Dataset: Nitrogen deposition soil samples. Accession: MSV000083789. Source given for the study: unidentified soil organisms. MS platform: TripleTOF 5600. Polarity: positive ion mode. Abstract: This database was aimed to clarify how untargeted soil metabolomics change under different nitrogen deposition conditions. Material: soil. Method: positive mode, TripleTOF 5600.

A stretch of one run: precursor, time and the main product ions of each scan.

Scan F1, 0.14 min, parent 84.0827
{"peaks": [[42.0394, 100], [41.0439, 32], [43.0598, 19]]}

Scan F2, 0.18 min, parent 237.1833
{"peaks": [[163.0509, 100], [136.9294, 71], [84.9645, 42], [149.0298, 40], [91.0638, 33], [135.0496, 30], [56.9693, 25], [165.9108, 22], [149.0452, 16], [117.0747, 14], [79.0611, 12], [133.1134, 10], [95.0921, 8], [121.0373, 7], [77.0457, 4], [55.0567, 3]]}

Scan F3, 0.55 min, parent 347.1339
{"peaks": [[216.9979, 100], [347.1307, 84], [129.0171, 77], [182.9630, 71], [235.0111, 67], [173.0070, 60], [184.9581, 51], [147.0304, 37], [183.9622, 31], [198.9438, 27], [138.9751, 20], [108.9591, 20], [283.0773, 13], [109.9656, 12], [214.9170, 11], [200.9710, 11], [156.9639, 9], [68.9823, 9], [110.9579, 8], [84.9578, 7], [170.9289, 5], [126.9715, 4]]}

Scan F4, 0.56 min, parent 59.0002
{"peaks": [[43.0196, 100], [40.9887, 28], [49.9874, 24], [42.0122, 12], [42.0331, 10], [44.0263, 8], [56.9647, 6]]}

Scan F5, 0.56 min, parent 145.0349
{"peaks": [[68.9850, 100], [84.9598, 92], [85.9715, 55], [83.0326, 49], [98.9765, 20], [56.9647, 12], [81.0157, 9], [103.9824, 5], [40.9714, 5]]}

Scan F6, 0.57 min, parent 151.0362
{"peaks": [[68.9843, 100], [66.0211, 18], [110.0096, 12], [114.9879, 7], [86.9943, 6], [96.9902, 3], [82.0146, 3]]}

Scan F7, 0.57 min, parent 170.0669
{"peaks": [[68.9839, 100], [86.9929, 25], [66.0215, 18], [110.0075, 18], [69.9863, 11], [111.0104, 10], [87.9700, 6], [70.9814, 4], [41.0401, 3], [82.0148, 3], [129.0386, 3], [96.9870, 2]]}

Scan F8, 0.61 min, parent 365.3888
{"peaks": [[214.9168, 100], [344.8805, 33], [140.9143, 32], [84.9571, 15], [170.9266, 13], [232.9278, 6], [215.9310, 6], [158.9265, 3]]}

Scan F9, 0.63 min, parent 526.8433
{"peaks": [[365.1053, 100], [214.9183, 96], [365.1253, 50], [203.0531, 31], [282.8994, 15], [228.9279, 7]]}

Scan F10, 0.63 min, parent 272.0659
{"peaks": [[98.9756, 100], [201.0077, 45], [158.9927, 40], [243.0185, 33], [97.0293, 31], [182.9910, 29], [110.9770, 26], [85.0292, 23], [69.0359, 22], [140.9895, 21], [219.0252, 16], [94.9820, 14], [124.9948, 12], [56.9675, 11], [84.9674, 10], [182.0349, 10], [144.0219, 9], [97.9668, 4], [41.0418, 2]]}

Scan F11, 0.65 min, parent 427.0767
{"peaks": [[261.0295, 100], [243.0180, 90], [182.9969, 80], [427.0791, 68], [98.9760, 53], [381.0705, 52], [201.0063, 35], [321.0469, 32], [158.9967, 30], [170.9966, 20], [140.9847, 16], [231.0164, 15], [110.9766, 11], [143.0021, 11], [124.9911, 10], [399.0895, 8], [152.9877, 7], [144.9825, 4], [273.0260, 4], [219.0210, 4], [213.0084, 4], [381.1046, 3]]}

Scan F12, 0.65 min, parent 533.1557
{"peaks": [[362.0970, 100], [281.0714, 42], [381.0700, 21], [272.0641, 17], [261.0265, 15], [191.0386, 15], [182.0342, 12], [219.0191, 9], [158.9964, 9], [243.0185, 8], [85.0290, 7], [201.0078, 7], [182.9959, 7], [441.0884, 6], [170.9976, 6], [200.0433, 5], [98.9755, 5], [263.0569, 5], [321.0472, 4], [533.1584, 4], [360.9625, 4], [127.0399, 4]]}

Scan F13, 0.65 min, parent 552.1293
{"peaks": [[552.1259, 100], [381.0744, 100], [291.0408, 75], [240.0222, 70], [270.0328, 50], [210.0116, 36], [321.0462, 34], [180.0030, 31], [231.0168, 23], [149.9916, 18], [189.0065, 14], [201.0052, 13], [164.9968, 12], [201.0166, 12], [134.9871, 10], [261.0252, 10], [246.0225, 10], [492.1076, 9], [249.0239, 9], [365.0979, 9], [176.9963, 8], [170.9979, 8]]}

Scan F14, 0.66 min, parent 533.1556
{"peaks": [[362.0972, 100], [281.0710, 40], [381.0715, 20], [191.0382, 19], [261.0281, 17], [272.0668, 14], [243.0173, 13], [158.9967, 10], [182.0331, 9], [533.1562, 9], [170.9964, 8], [219.0190, 8], [321.0479, 7], [200.0455, 7], [441.0800, 7], [441.0991, 6], [85.0292, 6], [127.0384, 4], [145.0500, 4], [201.0074, 4], [182.9973, 4], [231.0206, 4]]}

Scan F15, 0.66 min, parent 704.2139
{"peaks": [[362.0968, 100], [533.1520, 50], [281.0694, 28], [272.0640, 13], [533.6547, 12], [441.0932, 6], [200.0485, 5], [191.0383, 5], [321.0426, 4], [182.0321, 4], [381.0736, 4], [360.1461, 4], [243.0207, 4], [263.0610, 4], [261.0262, 4], [381.0554, 3], [182.9984, 3], [361.1623, 3], [158.9970, 2], [201.0040, 2], [443.1154, 2]]}

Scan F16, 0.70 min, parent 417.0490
{"peaks": [[182.9958, 100], [243.0188, 91], [98.9753, 87], [261.0296, 73], [201.0069, 64], [381.0681, 49], [158.9983, 46], [170.9998, 40], [321.0477, 33], [417.0489, 33], [261.0435, 20], [124.9925, 18], [231.0135, 17], [140.9831, 16], [127.0450, 11], [255.0014, 10], [110.9791, 7], [185.0134, 7], [142.9946, 6], [85.0271, 3], [180.0046, 2], [163.0611, 2]]}

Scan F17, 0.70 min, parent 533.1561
{"peaks": [[381.0768, 100], [362.0946, 97], [281.0662, 55], [170.9954, 36], [243.0181, 36], [190.0598, 34], [200.0385, 31], [272.0686, 28], [261.0327, 28], [362.1105, 27], [441.1024, 26], [145.0480, 22], [321.0510, 22], [158.9996, 22], [127.0404, 21], [219.0186, 18], [281.0810, 18], [201.0121, 18], [191.0413, 17], [203.0140, 13], [182.9978, 13], [158.9854, 12]]}

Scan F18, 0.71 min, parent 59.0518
{"peaks": [[43.0199, 100], [42.0147, 11], [42.0100, 7], [44.0286, 4]]}

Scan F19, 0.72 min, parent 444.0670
{"peaks": [[444.0623, 100], [261.0256, 83], [182.9944, 63], [158.9947, 58], [243.0167, 54], [98.9748, 53], [170.9939, 34], [381.0700, 30], [201.0050, 28], [282.0082, 23], [321.0545, 18], [124.9887, 12], [140.9867, 10], [279.0347, 7], [152.9847, 7], [110.9726, 6], [156.9832, 6], [142.9982, 6], [300.0225, 4], [224.9976, 4], [219.0173, 3], [110.9781, 3]]}

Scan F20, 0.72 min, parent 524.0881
{"peaks": [[444.0651, 100], [261.0300, 45], [444.0421, 24], [381.0699, 22], [243.0129, 16], [182.9977, 13], [182.0837, 12], [321.0421, 10], [444.0937, 9], [158.9991, 9], [98.9770, 8], [263.0579, 7], [201.0118, 6], [85.0280, 5], [97.0348, 4], [282.0122, 2], [238.1044, 2], [200.9958, 2]]}

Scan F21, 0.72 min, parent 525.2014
{"peaks": [[183.0840, 100], [264.0723, 84], [365.0997, 50], [129.0559, 46], [444.0665, 35], [69.0342, 32], [445.0825, 31], [145.0524, 31], [165.0756, 31], [321.0593, 27], [245.0455, 26], [147.0654, 25], [283.0260, 19], [425.1172, 15], [185.0339, 15], [85.0319, 14], [147.0515, 13], [111.0467, 12], [444.0491, 8], [325.1125, 7], [87.0436, 3]]}

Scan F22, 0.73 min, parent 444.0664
{"peaks": [[444.0658, 100], [261.0284, 73], [243.0166, 54], [182.9953, 32], [158.9947, 32], [381.0720, 28], [282.0139, 27], [98.9746, 23], [321.0515, 22], [201.0064, 20], [170.9957, 15], [110.9751, 9], [231.0158, 6], [140.9866, 5], [221.9947, 5], [264.0035, 4], [273.0458, 3], [124.9927, 3], [143.0009, 3], [143.0086, 2], [399.0927, 2], [219.0159, 2]]}

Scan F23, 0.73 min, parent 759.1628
{"peaks": [[723.1624, 100], [381.0696, 99], [417.0492, 81], [261.0315, 64], [723.2352, 54], [441.0739, 36], [365.0988, 31], [723.1965, 29], [163.0634, 26], [85.0292, 17], [441.1093, 17], [441.0945, 14], [170.9958, 10], [145.0452, 5], [321.0584, 5], [243.0206, 4]]}

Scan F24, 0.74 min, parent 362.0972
{"peaks": [[182.9939, 100], [219.0203, 83], [85.0286, 73], [158.9984, 68], [97.0257, 65], [145.0423, 60], [127.0417, 59], [272.0652, 53], [281.0765, 50], [201.0096, 48], [98.9739, 44], [170.9923, 34], [110.9763, 34], [191.0388, 33], [261.0279, 32], [140.9824, 29], [164.0678, 26], [182.0309, 24], [303.0426, 21], [69.0361, 18], [109.0318, 17], [182.0363, 16]]}

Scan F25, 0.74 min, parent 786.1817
{"peaks": [[444.0670, 100], [786.1784, 15], [723.1740, 13], [381.0671, 10], [261.0302, 8], [321.0495, 7], [441.1025, 4], [365.1069, 3], [158.9998, 2], [243.0137, 2]]}

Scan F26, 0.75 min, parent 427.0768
{"peaks": [[261.0271, 100], [427.0779, 77], [381.0707, 72], [182.9984, 61], [243.0192, 60], [321.0494, 39], [158.9942, 30], [170.9926, 28], [98.9762, 24], [124.9891, 20], [362.0918, 14], [201.0040, 14], [110.9714, 13], [152.9902, 12], [143.0015, 11], [243.0069, 11], [68.9665, 8], [159.0038, 8], [201.0172, 7], [113.0327, 5], [84.9618, 4]]}

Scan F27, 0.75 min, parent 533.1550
{"peaks": [[362.0997, 100], [243.0251, 52], [219.0135, 49], [182.0324, 45], [362.0894, 32], [191.0480, 23], [98.9751, 11], [43.0186, 4]]}

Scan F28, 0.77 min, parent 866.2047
{"peaks": [[444.0668, 100], [786.1843, 49], [325.1118, 15], [365.1025, 13], [321.0434, 12], [524.1923, 10], [723.1828, 9], [353.0931, 8], [381.0729, 6], [723.1573, 6], [163.0691, 6], [261.0349, 5], [524.1503, 5], [182.0798, 4], [381.0551, 4], [786.1575, 3], [127.0458, 2]]}

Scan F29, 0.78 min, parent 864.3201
{"peaks": [[522.2012, 100], [325.1090, 99], [163.0602, 47], [204.0869, 25], [145.0492, 23], [505.1345, 19], [343.1207, 19], [487.1546, 16], [505.1698, 13], [522.1650, 10], [127.0351, 6], [85.0290, 4]]}

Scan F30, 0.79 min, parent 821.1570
{"peaks": [[479.0411, 100], [821.1616, 15], [316.9880, 10], [365.0895, 5], [360.1432, 5]]}

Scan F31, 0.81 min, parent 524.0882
{"peaks": [[444.0653, 100], [261.0300, 17], [243.0124, 13], [201.0106, 11], [381.0828, 9], [158.9943, 9], [321.0500, 7], [182.0789, 6], [183.0021, 5], [145.0493, 5], [143.0016, 5]]}

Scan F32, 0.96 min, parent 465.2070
{"peaks": [[465.2016, 100], [303.1555, 36], [98.0608, 10], [152.0754, 4]]}

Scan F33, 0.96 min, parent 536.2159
{"peaks": [[281.0512, 100], [503.1063, 63], [415.0285, 30], [326.9720, 27], [163.0529, 20], [325.1147, 19], [147.0649, 17], [519.1332, 14], [503.0687, 14], [299.0645, 11], [73.0491, 5], [207.0280, 5]]}

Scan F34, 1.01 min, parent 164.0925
{"peaks": [[164.0953, 100], [121.0528, 42], [120.0430, 28], [162.0786, 27], [101.9496, 17], [72.9372, 16], [122.0608, 14], [100.9615, 13], [71.0626, 11], [89.9383, 8], [93.0340, 4], [92.0570, 4]]}

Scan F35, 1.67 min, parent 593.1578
{"peaks": [[267.0000, 100], [355.0751, 52], [73.0514, 19], [147.0712, 5]]}

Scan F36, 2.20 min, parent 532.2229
{"peaks": [[247.1147, 100], [71.0515, 37], [127.0404, 24], [97.0261, 18], [43.0581, 18], [215.0933, 15], [111.0449, 12], [229.1012, 9], [159.0656, 8], [85.0309, 8], [109.0250, 4], [81.0349, 4]]}

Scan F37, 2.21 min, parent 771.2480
{"peaks": [[771.2494, 100], [743.2384, 16], [542.1659, 10], [455.1193, 7], [753.2328, 7], [581.1404, 7], [599.1599, 4], [599.1484, 3], [398.0992, 2]]}

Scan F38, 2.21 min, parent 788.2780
{"peaks": [[771.2538, 100], [771.2214, 24], [753.2634, 15], [398.0900, 8], [753.1927, 8], [599.1815, 5], [771.3218, 4], [571.1695, 2]]}

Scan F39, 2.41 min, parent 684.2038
{"peaks": [[684.2050, 100], [429.0882, 86], [341.0187, 77], [223.0627, 43], [355.0710, 33], [281.0473, 26], [247.0683, 20], [207.0300, 15], [147.0711, 14], [221.0876, 13], [267.0010, 8], [73.0500, 7], [151.0365, 6], [265.0686, 6], [400.9792, 5], [97.0274, 3]]}

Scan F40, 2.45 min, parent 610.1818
{"peaks": [[355.0683, 100], [610.1777, 71], [266.9973, 41], [281.0503, 28], [221.0850, 26], [400.9888, 25], [73.0490, 9], [147.0666, 8], [577.1224, 7], [415.0282, 5], [356.0690, 4], [285.0156, 4], [415.0465, 3], [355.1021, 2], [299.0646, 2]]}

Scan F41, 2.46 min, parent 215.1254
{"peaks": [[84.9599, 100], [215.1240, 81], [96.9274, 73], [140.9164, 72], [43.0217, 18], [81.0690, 18], [71.0528, 17], [173.0641, 17], [91.0610, 15], [109.1032, 13], [71.9538, 12], [79.0585, 11], [101.9493, 10], [43.0564, 10], [96.0049, 10], [169.0507, 10], [123.0402, 10], [40.9736, 10], [158.9283, 10], [133.1015, 9], [127.1123, 9], [55.0613, 9]]}

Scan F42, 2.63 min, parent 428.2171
{"peaks": [[176.1464, 100], [194.1542, 28], [143.0211, 6], [80.0531, 4]]}

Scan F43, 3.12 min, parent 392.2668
{"peaks": [[392.2629, 100], [87.0453, 50], [306.2318, 17], [149.0253, 4], [43.0218, 3], [150.0272, 2], [58.0661, 1]]}

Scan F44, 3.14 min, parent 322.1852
{"peaks": [[46.0696, 100], [199.0656, 58], [121.0587, 45], [201.8834, 33], [84.9612, 27], [185.1305, 24], [224.0930, 18], [69.0710, 10], [56.9654, 9], [226.0669, 9], [226.0881, 9], [154.0588, 7], [141.0985, 7], [119.0507, 6], [72.9382, 5], [55.9354, 4]]}

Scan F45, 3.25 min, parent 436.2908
{"peaks": [[436.2881, 100], [87.0442, 24], [350.2489, 22], [401.1703, 5], [187.1145, 4], [235.1389, 4], [306.0956, 4], [229.1335, 4], [401.1194, 2], [97.0638, 2]]}

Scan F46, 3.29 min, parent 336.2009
{"peaks": [[46.0686, 100], [260.8847, 24], [59.0518, 12], [107.0461, 10], [132.9888, 9], [101.0552, 5]]}

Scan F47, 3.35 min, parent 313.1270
{"peaks": [[313.1245, 100], [91.0540, 12], [283.0682, 10], [149.0219, 7], [183.1745, 5], [235.0625, 5], [213.0748, 5], [132.9957, 5], [189.0567, 4], [101.0561, 4], [267.0920, 4], [199.0766, 3], [84.9592, 3], [268.0381, 3], [209.0851, 2], [91.0648, 2], [67.0576, 1], [231.9082, 1], [56.9666, 1], [213.0567, 1], [209.0748, 1]]}

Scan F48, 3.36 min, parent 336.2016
{"peaks": [[46.0683, 100], [101.0581, 65], [283.1422, 17], [84.9606, 14], [107.0841, 13], [119.0682, 12], [260.8869, 12], [131.0781, 11], [230.9908, 11], [215.9260, 11], [208.1274, 11], [163.0755, 9], [260.0789, 8], [115.0102, 5]]}

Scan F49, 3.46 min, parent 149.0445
{"peaks": [[133.0132, 100], [115.0035, 61], [65.0403, 56], [75.0266, 24], [121.0282, 22], [73.0474, 22], [93.0347, 22], [45.0180, 10], [149.0445, 9], [71.0332, 9], [77.0412, 8], [61.0137, 6], [46.9979, 6], [103.0537, 5], [102.9657, 5], [121.0407, 4], [43.0022, 4], [44.9816, 4], [91.0576, 3], [86.9751, 3], [59.0508, 3], [93.0682, 3]]}

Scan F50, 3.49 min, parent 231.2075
{"peaks": [[46.0681, 100], [169.1247, 71], [67.0563, 31], [84.9600, 28], [105.0707, 22], [186.1427, 22], [81.0720, 22], [41.0468, 21], [123.1141, 12], [107.0833, 6], [101.9446, 6]]}

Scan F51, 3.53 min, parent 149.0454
{"peaks": [[133.0120, 100], [115.0009, 47], [73.0483, 27], [75.0254, 27], [65.0384, 20], [45.0187, 10], [44.9827, 10], [93.0338, 10], [43.0024, 8], [149.0415, 8], [102.9614, 7], [71.0298, 7], [46.9947, 6], [121.0331, 4], [61.0100, 4], [61.0148, 3], [104.9853, 3]]}

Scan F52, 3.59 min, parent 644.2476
{"peaks": [[313.1083, 100], [218.0819, 70], [121.0647, 63], [145.0625, 61], [644.2542, 56], [177.0518, 46], [354.1378, 41], [490.1886, 24], [481.1803, 24], [354.1167, 21], [314.1381, 13], [137.0578, 13], [490.1714, 8], [213.1146, 5]]}

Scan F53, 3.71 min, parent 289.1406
{"peaks": [[272.2017, 100], [84.9587, 80], [183.0648, 47], [183.0847, 47], [146.0223, 42], [127.8894, 39], [117.0661, 37], [89.0591, 33], [141.0651, 31], [56.9750, 26], [227.0630, 26], [201.0775, 25], [136.9208, 15], [153.0193, 11], [135.0757, 10]]}

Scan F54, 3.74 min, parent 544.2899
{"peaks": [[544.2825, 100], [483.2404, 90], [439.2406, 39], [527.2593, 39], [383.2368, 29], [271.1273, 25], [231.1400, 23], [375.2404, 22], [243.1268, 17], [439.2318, 16], [439.2683, 16], [173.0961, 15], [175.1122, 10], [149.0935, 9], [491.2243, 8], [121.1038, 8], [447.2422, 8], [251.1244, 6], [183.1182, 5], [173.1393, 5], [123.0820, 4], [121.0611, 4]]}

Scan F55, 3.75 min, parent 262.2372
{"peaks": [[262.2375, 100], [200.2010, 83], [88.0758, 16], [102.0915, 15], [84.9600, 7], [70.0670, 7], [202.8978, 6], [209.0291, 5], [153.0911, 4], [57.0724, 4], [244.2349, 4], [44.0535, 4], [244.2197, 3], [43.0583, 3], [45.0392, 3], [132.1047, 2], [130.9798, 2], [72.9384, 2], [172.0252, 2], [102.9481, 2], [41.0409, 2], [46.0693, 2]]}

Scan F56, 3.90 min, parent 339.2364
{"peaks": [[254.1160, 100], [89.0597, 93], [45.0368, 77], [101.0580, 70], [321.1385, 50], [285.1526, 35], [133.0849, 32], [129.0772, 32], [161.0579, 27], [321.0728, 25], [79.0584, 25], [131.0513, 24], [84.9602, 16], [279.0605, 12], [119.0877, 8], [93.0735, 7], [56.9669, 5]]}

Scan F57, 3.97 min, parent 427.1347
{"peaks": [[351.0773, 100], [225.0934, 30], [107.0826, 28], [105.0693, 14], [321.1046, 12]]}

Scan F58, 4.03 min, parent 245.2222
{"peaks": [[113.9641, 100], [72.9376, 71], [46.0671, 40], [128.9512, 36], [81.0714, 33], [101.9383, 25], [102.9486, 14], [173.0967, 14], [200.1694, 10], [46.0731, 9], [129.0694, 8], [107.0856, 7], [85.0675, 6], [95.0845, 5], [185.9619, 5], [183.1355, 5], [77.0378, 3]]}

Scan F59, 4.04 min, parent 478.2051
{"peaks": [[323.1288, 100], [291.0967, 25], [383.1522, 24], [263.1057, 17], [291.1106, 12], [149.0261, 11], [200.1614, 8], [443.1938, 6], [203.0856, 4], [308.1155, 2]]}

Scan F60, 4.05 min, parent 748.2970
{"peaks": [[417.1436, 100], [549.2176, 25], [203.0678, 23], [191.0711, 17], [730.2736, 15], [337.0977, 5], [109.0258, 3]]}
